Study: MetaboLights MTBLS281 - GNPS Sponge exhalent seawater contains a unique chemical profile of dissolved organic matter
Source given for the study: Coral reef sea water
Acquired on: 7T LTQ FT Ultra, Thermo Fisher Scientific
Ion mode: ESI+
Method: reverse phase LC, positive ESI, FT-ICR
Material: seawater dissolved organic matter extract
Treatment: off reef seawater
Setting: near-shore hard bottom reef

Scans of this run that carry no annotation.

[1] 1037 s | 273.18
# ProductMz;int
159.1075;71
161.0406;72
173.1813;47
181.0548;33
185.1321;36
197.0220;49
210.9832;65
213.1858;99
215.1105;78
217.1436;46
227.1460;200
229.2486;41
231.1511;57
237.1488;222
241.1381;44
245.0977;143
255.0964;999
256.0198;45

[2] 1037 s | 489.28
# ProductMz;int
315.1251;34
343.1653;43
361.1659;82
373.3173;84
409.2944;30
415.1942;52
425.0494;72
428.4185;37
443.1895;150
445.2647;55
452.4531;34
453.1547;215
457.1513;66
470.1438;39
471.0102;999
472.2097;80

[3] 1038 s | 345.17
# ProductMz;int
209.1307;37
217.1245;32
218.1364;104
247.1870;42
265.1075;82
281.1284;60
285.0959;67
299.1163;137
300.1541;35
301.1058;36
309.1599;104
313.0017;43
317.1316;55
326.2485;41
327.0771;999
327.8790;30

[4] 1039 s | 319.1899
# ProductMz;int
185.1248;37
203.1579;62
219.1911;47
243.1279;42
245.1125;53
255.1307;86
259.1053;87
261.2104;37
273.0652;210
275.1301;43
277.0891;47
283.1169;158
291.1371;46
301.1072;999

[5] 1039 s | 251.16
# ProductMz;int
187.1268;57
191.1363;70
193.1101;160
205.0449;164
209.2002;48
215.1241;92
223.0507;46
233.1196;999

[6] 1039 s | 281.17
# ProductMz;int
167.1482;66
175.0223;44
193.2126;39
195.0643;77
199.1072;42
201.0938;39
205.1949;37
219.1170;37
221.0826;108
225.0635;54
235.0541;154
237.1432;66
239.0732;41
245.0380;203
249.1779;54
253.1383;183
263.1311;999
264.0507;41

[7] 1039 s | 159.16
# ProductMz;int
57.0211;35
96.9177;36
102.0092;999
103.0334;782
115.9682;52
117.1152;81
141.1078;35

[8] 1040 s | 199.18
# ProductMz;int
68.9654;71
81.0256;77
84.0643;87
96.1068;65
97.9879;110
115.0946;83
136.0458;89
139.9467;107
153.0421;89
156.0368;92
157.0817;382
158.0535;150
162.9391;133
167.1441;68
170.9939;495
181.0306;999
181.8869;192
184.0562;74

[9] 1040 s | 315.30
# ProductMz;int
158.1408;995
187.1560;92
197.0857;31
199.1035;50
205.1805;39
241.1562;97
255.0990;102
256.9201;35
269.0758;234
270.1061;50
271.2363;83
273.2336;79
279.1279;162
283.0312;33
285.2915;38
287.1442;125
297.1330;999

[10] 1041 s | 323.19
# ProductMz;int
235.1357;34
237.2328;33
239.2227;37
249.1162;63
259.0391;31
263.0415;97
265.0458;40
267.0452;31
277.0823;147
281.3458;34
287.1556;137
291.1356;48
295.1727;64
305.0682;999
306.3369;43

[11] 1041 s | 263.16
# ProductMz;int
173.0867;31
175.0930;32
189.1169;64
199.0561;53
201.1435;45
203.1042;126
205.1646;41
207.1212;56
217.1287;195
221.0801;85
226.9717;81
235.0398;55
245.0367;999
245.9578;39

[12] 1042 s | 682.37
# ProductMz;int
414.3886;63
555.2656;75
601.0180;62
618.5386;51
620.2718;61
627.2878;68
628.7197;82
636.3137;62
637.1065;393
639.2583;73
646.3199;227
647.0515;98
652.4768;57
655.1733;127
663.3967;258
664.1363;999
665.1110;199
673.1661;67

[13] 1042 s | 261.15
# ProductMz;int
106.0373;53
161.0334;74
173.0406;51
175.1397;46
177.1768;55
187.0827;79
197.0274;59
199.2146;139
201.1083;174
203.1729;45
205.0089;41
215.2312;226
217.1437;99
219.0327;211
225.1857;75
233.0977;77
243.0319;999
246.1663;70

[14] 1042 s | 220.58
# ProductMz;int
157.1599;78
159.9938;91
161.0465;170
163.0721;98
174.1640;170
174.9446;250
175.9922;186
177.0961;118
178.1023;160
178.9984;371
189.0352;112
192.1349;290
193.1384;253
202.1131;942
203.0664;999
204.1034;157
205.1465;102
206.0347;140

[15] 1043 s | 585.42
# ProductMz;int
396.2131;44
419.3628;38
440.1312;49
441.3183;42
457.2182;94
458.1334;40
485.5175;41
487.3485;47
505.1601;56
521.0135;39
525.2449;42
538.9639;106
540.9561;80
549.2038;342
549.9880;49
559.2468;47
567.1383;999
568.0143;178

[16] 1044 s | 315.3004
# ProductMz;int
158.0584;401
159.1491;454
228.2227;62
234.0531;43
242.2210;98
252.0399;33
257.1323;40
260.1781;43
270.1026;165
271.1523;45
271.9698;43
274.0775;81
280.0783;95
283.9082;60
288.2430;79
289.1700;32
298.0867;999
299.0903;239

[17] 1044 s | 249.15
# ProductMz;int
161.1317;41
164.9623;38
174.9751;45
185.1664;57
188.9982;102
191.0668;43
193.1143;39
203.0911;252
205.1356;41
207.2261;62
213.0476;55
221.0898;75
231.0748;999
232.1235;35

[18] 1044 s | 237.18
# ProductMz;int
177.0400;90
179.1459;46
191.0242;101
193.1588;35
195.0492;71
201.0934;38
209.0602;56
219.0638;999
219.9394;53

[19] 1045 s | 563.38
# ProductMz;int
389.2448;70
399.0852;67
417.0662;51
435.1880;80
481.1183;72
483.3159;90
499.1019;98
505.1611;139
509.2614;118
517.2460;95
518.0339;61
519.1780;96
520.1984;56
527.0597;174
528.1351;57
544.4751;104
545.0956;999
546.2092;193

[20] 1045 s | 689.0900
# ProductMz;int
371.8180;49
525.5161;54
526.0616;56
534.9847;59
549.6788;50
560.2875;99
561.2731;51
570.3680;69
625.1217;130
644.3781;69
645.4499;91
647.2450;125
652.2883;59
653.2984;283
661.3032;70
670.1429;449
671.1076;999
672.3624;56

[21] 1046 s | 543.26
# ProductMz;int
298.9558;37
415.0855;103
415.9795;40
461.0121;58
463.2509;59
479.3766;60
481.2949;46
483.1204;38
496.5293;60
497.1962;149
498.2300;66
499.3297;75
506.3749;44
507.0874;245
513.0018;46
524.3160;137
525.1081;999
526.1103;93

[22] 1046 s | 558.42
# ProductMz;int
291.0784;103
367.1925;38
412.2573;39
431.2074;133
474.9174;40
478.4665;31
494.9576;133
511.9974;66
513.2335;49
515.1818;79
522.1495;150
523.0706;88
526.0205;31
540.1527;615
541.1561;999

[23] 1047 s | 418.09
# ProductMz;int
272.1516;118
273.0635;112
399.1996;104
399.9796;999

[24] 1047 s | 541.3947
# ProductMz;int
175.0577;61
230.8173;43
232.9128;101
291.1494;62
348.9645;57
396.2656;38
413.1783;79
425.3371;57
463.4219;44
477.2661;60
479.3066;62
483.3092;54
487.1464;38
495.0562;51
496.0739;39
505.1528;280
523.0903;999
524.0665;170

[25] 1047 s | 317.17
# ProductMz;int
225.1555;31
243.0757;32
253.1816;61
257.0292;99
259.1092;34
271.1511;236
273.1158;75
275.0807;37
281.1546;126
285.2021;32
289.2158;45
299.0425;999

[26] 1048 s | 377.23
# ProductMz;int
249.0984;33
281.1127;67
299.1220;50
303.0230;37
313.2467;50
317.1830;79
323.1243;38
331.0998;163
332.3116;35
333.2556;36
341.1733;146
345.1326;186
358.0613;53
358.9785;999
360.1918;97

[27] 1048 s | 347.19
# ProductMz;int
251.1241;38
259.1385;43
265.2306;44
267.2124;68
283.0410;77
285.2271;34
287.1680;45
291.3318;40
301.1729;252
303.1675;45
311.1702;169
329.0203;999
330.0643;31

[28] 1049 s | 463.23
# ProductMz;int
317.3178;37
335.1340;91
336.3032;31
373.2882;36
399.3521;81
401.3314;44
403.2523;33
409.1805;54
417.1314;122
418.1570;102
419.2123;74
426.1334;46
427.0409;277
430.8832;33
444.2196;180
445.0983;999
446.0894;78

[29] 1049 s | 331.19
# ProductMz;int
203.1453;37
229.2697;31
231.2364;32
267.0786;80
271.1241;65
285.1412;188
286.9550;41
289.1515;40
295.1555;134
299.0205;54
303.0489;59
313.0487;999

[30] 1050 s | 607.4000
# ProductMz;int
317.2034;52
461.0094;65
509.1551;52
525.0676;65
529.4906;77
535.1437;47
544.1484;77
547.2709;98
549.1980;91
562.0286;75
563.3810;159
564.4540;50
570.2783;51
571.0837;188
571.7319;108
589.0239;999
589.5635;111
590.2264;254

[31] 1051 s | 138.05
# ProductMz;int
68.9577;27
95.9218;530
96.9735;204
110.0422;179
120.0153;107
120.9947;22
138.0495;999

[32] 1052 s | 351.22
# ProductMz;int
205.0626;32
223.1455;39
277.1364;32
287.2786;32
291.0689;69
293.1651;40
297.2737;45
305.1635;147
306.2159;37
307.0510;62
315.1741;186
332.3398;51
333.0503;999
334.0513;77

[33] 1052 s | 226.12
# ProductMz;int
104.8992;999
166.1260;45
180.1830;83
194.1516;180
198.1220;103
205.1845;30
208.0763;448
209.1474;119
211.1182;47

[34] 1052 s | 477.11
# ProductMz;int
331.1198;69
349.2284;34
349.8931;32
413.1014;82
414.0806;38
415.1606;56
423.1288;40
431.1555;243
432.1477;40
433.0599;40
440.0162;47
441.2549;247
445.0852;38
458.1500;490
459.0506;999
460.0125;52

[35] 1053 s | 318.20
# ProductMz;int
189.9782;39
244.0347;42
254.2537;30
256.0428;43
258.0339;36
272.1937;175
273.0062;80
275.0778;37
282.2238;117
290.0262;33
300.1380;999

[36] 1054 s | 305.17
# ProductMz;int
205.1252;37
231.0225;54
241.2605;41
245.1638;63
259.0938;184
261.2414;50
263.1403;32
269.1909;119
277.2104;38
287.0981;999

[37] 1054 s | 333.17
# ProductMz;int
144.1317;55
215.1095;76
259.0445;32
269.1280;93
271.2449;46
273.2297;107
287.0962;182
289.1143;45
291.1807;42
297.0406;193
305.2084;53
315.1607;999

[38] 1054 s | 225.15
# ProductMz;int
80.9731;54
123.1369;34
137.0363;92
149.1749;49
165.0643;175
169.0381;60
179.0832;999
181.0770;83
182.9885;100
189.1090;47
193.0490;38
196.9993;151
207.0184;924
208.0636;487
210.0394;36

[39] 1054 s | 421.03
# ProductMz;int
227.0002;131
251.0670;70
253.0668;119
265.1532;108
275.0367;53
276.2126;55
293.2079;383
294.2150;107
357.0725;114
374.2289;72
375.1472;288
376.2415;136
379.1718;55
384.0541;67
385.0695;247
393.0802;178
402.1017;582
403.0958;999

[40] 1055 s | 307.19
# ProductMz;int
219.1166;34
223.0765;35
229.1456;32
233.1451;47
243.0270;56
247.1649;93
249.1539;52
261.1561;150
263.2433;51
265.0842;33
271.2129;117
275.0940;55
279.1369;67
288.1028;46
289.0852;999
290.1350;38

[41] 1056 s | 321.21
# ProductMz;int
202.9901;36
217.0930;50
243.1489;35
247.1535;46
257.1245;55
261.1129;129
275.1777;183
277.2183;38
279.0945;50
285.1844;133
293.1385;65
303.1025;999
304.1339;55

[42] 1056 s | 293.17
# ProductMz;int
187.0583;40
195.0578;38
205.0873;33
220.1842;35
229.0617;48
233.1404;64
247.0706;189
249.2253;54
251.0730;32
257.0790;221
261.0797;32
265.1784;69
275.0683;999
275.9641;50

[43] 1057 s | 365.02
# ProductMz;int
107.0164;87
125.0262;378
195.0788;69
202.0870;133
220.0225;248
236.9560;105
248.0482;63
301.1283;40
305.0286;87
306.9093;278
319.0874;127
320.0631;42
322.8521;204
328.2191;36
329.0421;147
337.0049;57
346.1092;216
347.0060;999

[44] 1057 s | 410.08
# ProductMz;int
293.0085;71
317.1956;80
329.0761;81
331.3513;63
347.1543;293
363.7252;93
364.3207;178
365.0868;993
366.1854;73
366.9001;90
373.1983;121
373.9142;98
374.4511;109
376.4199;78
381.3936;62
391.2296;999
392.1653;960
393.0278;184

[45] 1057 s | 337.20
# ProductMz;int
209.0369;32
223.1252;32
235.1852;56
255.2221;40
263.2551;38
273.1916;40
275.0578;60
277.1679;88
283.2873;34
291.1448;139
292.2693;38
301.0897;255
309.3281;68
318.3038;91
319.1314;999
320.1165;67

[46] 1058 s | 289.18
# ProductMz;int
191.1942;42
205.0718;35
215.1650;41
225.1850;35
229.1186;71
231.1796;49
233.1951;39
243.1252;160
245.1771;44
247.1386;51
253.0102;110
261.0966;113
271.1248;999
272.0800;51

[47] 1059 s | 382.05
# ProductMz;int
319.2022;44
336.1988;52
337.0316;31
346.0210;45
363.1264;103
364.2263;145
365.0412;999

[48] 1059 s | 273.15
# ProductMz;int
163.0622;60
173.0849;119
199.1420;133
213.1677;51
227.1040;55
231.0455;35
237.2205;38
245.1106;32
255.0351;999

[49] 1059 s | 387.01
# ProductMz;int
259.9294;73
275.0222;40
279.0083;39
281.1570;39
309.1017;40
313.1426;42
323.2524;76
325.2250;53
327.3064;64
329.1974;40
340.1220;56
341.2569;230
343.0510;118
351.2509;142
355.1485;47
359.0092;195
368.1294;359
369.0622;999

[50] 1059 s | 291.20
# ProductMz;int
110.9682;38
134.9456;63
150.9626;77
179.0875;54
187.1730;40
189.1317;96
197.0665;519
207.1074;247
217.0843;62
227.1183;61
229.1283;48
231.0880;150
237.1172;43
245.1507;185
255.1357;156
263.1865;66
273.1392;999
274.1096;97

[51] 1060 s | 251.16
# ProductMz;int
163.0963;31
177.0297;53
187.1948;43
190.9622;65
205.0508;157
209.1503;56
215.1442;59
223.1258;50
233.0970;999

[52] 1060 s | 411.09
# ProductMz;int
283.1718;71
310.7665;54
313.1036;47
323.1840;64
337.1432;77
347.0581;87
351.1116;61
353.1695;74
364.3172;57
365.1053;339
366.0991;193
367.1458;125
369.0891;46
374.3083;64
375.1753;251
379.0642;48
392.1636;460
393.1632;999

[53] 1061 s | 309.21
# ProductMz;int
215.1429;72
220.9987;30
235.0331;68
245.1227;48
247.0233;66
249.1827;75
251.1401;41
253.2411;31
263.0914;227
265.0838;39
267.1197;31
273.1010;164
277.0713;39
281.1482;32
290.2069;42
291.1421;999
292.1089;36

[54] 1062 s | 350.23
# ProductMz;int
216.2333;30
234.2554;67
245.1433;33
248.1072;51
286.1083;64
287.1618;626
289.1767;40
290.2256;68
304.2053;231
305.1658;359
309.2377;35
314.0796;92
315.3096;105
318.1755;64
322.1472;96
323.1007;58
332.0905;999
333.0356;530

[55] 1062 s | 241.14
# ProductMz;int
121.0022;395
135.0454;301
159.1247;43
162.9585;155
177.1473;31
181.0591;323
185.2310;33
195.0476;116
197.0553;45
199.0067;142
205.0352;641
213.1036;161
223.0711;999
224.2542;43
226.0532;41
241.1402;206

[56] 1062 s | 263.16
# ProductMz;int
147.1027;35
149.0634;33
159.0705;55
161.0911;35
173.1214;34
185.0465;62
188.9923;63
199.1926;60
201.1494;52
203.0649;131
207.1529;104
217.1174;187
219.1237;57
221.2423;69
227.0695;69
231.1704;35
235.2441;102
245.1531;999

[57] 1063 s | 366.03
# ProductMz;int
124.9842;238
195.0240;62
249.1675;70
301.2659;67
303.1248;81
305.0218;89
306.8758;175
307.8863;112
319.1618;85
320.1747;143
321.0467;216
322.9972;76
329.1356;119
330.1658;110
337.2202;75
347.1225;999
348.1129;664
349.0827;148

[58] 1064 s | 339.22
# ProductMz;int
275.2493;36
279.2355;71
293.0265;118
294.0912;42
295.0417;62
297.1459;40
303.0514;104
307.0473;44
311.2259;62
321.1237;999

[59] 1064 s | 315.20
# ProductMz;int
163.1356;32
175.1642;36
189.1856;35
241.0253;102
245.1562;54
251.1839;48
253.0760;32
255.1163;80
257.1710;86
259.1553;61
269.1400;198
271.2459;70
273.2480;54
277.1249;38
279.0700;99
283.2249;43
287.2142;112
297.1164;999

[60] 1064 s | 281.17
# ProductMz;int
171.1300;31
207.0174;54
217.0096;36
221.1286;107
223.1893;43
235.0759;191
237.0118;31
239.1318;48
245.1299;137
253.1485;109
263.0910;999
264.1279;57
266.0806;34

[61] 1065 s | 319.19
# ProductMz;int
199.0348;34
213.1238;43
231.0861;36
235.2036;38
237.1591;33
245.1925;43
255.0667;67
259.0869;96
263.0700;42
265.2850;30
273.1234;219
275.1795;52
277.1390;36
283.1102;154
287.1986;36
291.0873;31
301.1508;999

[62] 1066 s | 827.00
# ProductMz;int
378.0453;103
471.2089;221
608.0742;122
671.6732;154
681.1605;97
699.0432;187
709.4612;97
753.2817;133
762.0006;105
762.7306;110
764.6539;143
773.1073;113
790.0319;261
790.5940;122
791.3168;142
796.4486;237
808.2720;999
809.2025;500

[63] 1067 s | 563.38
# ProductMz;int
261.1148;36
330.9686;53
483.4191;35
499.0225;56
501.1493;33
505.2794;96
517.1295;147
518.2538;84
519.1924;113
520.1174;37
527.1972;218
528.0878;124
531.0811;40
544.3833;102
545.1234;999
546.1655;230

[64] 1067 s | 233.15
# ProductMz;int
84.9524;31
120.9259;159
133.0597;50
144.9128;66
149.0199;197
159.0646;333
171.1790;142
173.0311;102
175.1132;62
177.0511;92
187.0832;131
189.1993;65
190.9742;348
197.1739;49
205.1597;192
215.0383;999
216.0392;75
218.2143;42

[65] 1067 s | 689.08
# ProductMz;int
319.1494;46
415.2495;52
534.3328;58
561.2648;335
562.1154;83
607.3044;60
624.3820;63
627.2423;106
643.0500;76
644.1927;75
645.1616;105
652.2508;87
653.5130;161
656.2761;98
657.8589;92
660.4194;47
670.1567;793
671.1274;999

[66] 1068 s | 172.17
# ProductMz;int
116.0282;403
130.0607;999

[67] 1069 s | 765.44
# ProductMz;int
323.1411;52
470.1675;67
587.2780;43
637.2565;97
648.2357;47
673.7622;53
683.0234;60
688.9496;54
707.4098;67
719.3448;45
720.0847;49
721.2628;62
728.7275;95
729.3054;289
729.9669;84
746.5573;78
747.2173;999
748.0548;51

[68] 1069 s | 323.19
# ProductMz;int
195.1755;35
229.0742;39
239.0245;62
245.1891;83
249.1941;49
259.1243;46
261.1070;67
263.1301;107
265.1777;44
268.9750;56
277.1428;161
279.2422;43
281.1983;34
287.1266;200
291.0933;49
295.1375;36
305.0978;999
306.1672;93

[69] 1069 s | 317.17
# ProductMz;int
203.0759;62
225.0732;32
235.1096;39
239.2273;33
243.1592;30
253.1172;52
257.0779;164
259.1104;62
271.1485;257
275.1665;59
281.1037;125
285.2021;45
289.1408;122
299.1052;999

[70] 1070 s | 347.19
# ProductMz;int
147.0355;30
187.0560;43
226.1638;249
227.1903;512
228.2655;93
231.0281;40
233.0860;44
265.2936;33
267.1614;34
273.1812;31
283.1674;58
285.2003;33
287.2014;34
301.0289;143
311.0995;149
329.1025;999

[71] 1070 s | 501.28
# ProductMz;int
355.1411;43
373.3532;225
374.1891;64
397.2281;35
401.2602;34
411.2665;37
419.3488;36
429.0652;63
437.2742;54
438.9622;70
443.2901;42
447.0983;50
455.0900;80
455.9074;34
457.2488;47
465.1279;291
483.1353;999
483.8799;143

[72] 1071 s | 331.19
# ProductMz;int
187.0912;31
203.1997;84
239.1436;31
243.1099;64
253.0857;38
269.1508;74
271.0995;51
285.1577;211
287.0893;47
288.9327;33
295.1313;151
298.9667;35
303.1992;68
313.0483;999

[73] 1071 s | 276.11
# ProductMz;int
202.0463;87
206.1833;43
216.2172;47
220.1899;71
230.2381;108
231.1382;36
232.0514;57
233.1393;43
234.1237;79
244.1663;36
248.1110;143
257.1757;49
258.1102;999

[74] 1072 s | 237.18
# ProductMz;int
94.8679;31
123.0012;54
153.1558;38
159.0786;34
161.1454;46
163.1289;58
175.1376;45
177.0885;137
193.2251;31
195.0712;102
201.1026;111
206.9749;44
209.2114;83
219.0556;999
220.0656;45
